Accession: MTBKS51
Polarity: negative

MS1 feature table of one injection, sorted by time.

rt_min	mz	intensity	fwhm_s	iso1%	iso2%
4.15	576.140	1.7e1	6	-	-
4.16	827.273	3.8e1	3	-	-
4.16	567.646	3.4e1	2	-	-
4.16	492.102	2.2e1	3	-	-
4.16	650.157	1.4e1	3	-	-
4.16	371.095	1.0e1	3	-	-
4.17	657.670	3.9e1	4	44	-
4.17	183.019	1.4e1	7	-	-
4.17	785.183	1.3e1	5	-	-
4.19	225.042	1.7e1	3	-	-
4.19	102.946	1.5e1	5	-	-
4.19	1372.390	7.1e0	5	-	-
4.20	149.027	1.9e1	3	-	-
4.20	150.033	1.2e1	3	-	-
4.20	508.169	6.1e0	3	-	-
4.21	163.042	2.3e1	3	-	-
4.21	770.189	1.6e1	3	-	-
4.21	134.989	1.0e1	5	-	-
4.21	117.925	5.1e0	5	-	-
4.22	769.200	3.7e1	4	-	-
4.22	164.049	2.4e1	3	-	-
4.22	133.019	2.2e1	4	-	-
4.22	112.984	5.1e0	7	-	-
4.23	206.975	1.2e1	4	-	-
4.25	707.199	8.1e0	7	-	-
4.25	389.125	3.6e1	5	-	-
4.25	518.169	2.3e1	3	-	-
4.26	1188.306	4.3e1	3	-	-
4.26	855.273	1.3e1	4	-	-
4.26	492.104	1.3e1	6	-	-
4.26	262.073	8.7e0	3	-	-
4.26	206.983	6.1e0	5	-	-
4.26	135.046	4.1e0	4	-	-
4.27	691.110	3.1e1	3	-	-
4.27	613.219	2.5e1	3	-	-
4.27	939.259	1.4e1	4	-	-
4.27	742.060	1.0e1	3	-	-
4.27	207.029	9.1e0	4	-	-
4.28	825.266	4.2e1	3	-	-
4.28	826.258	2.9e1	3	-	-
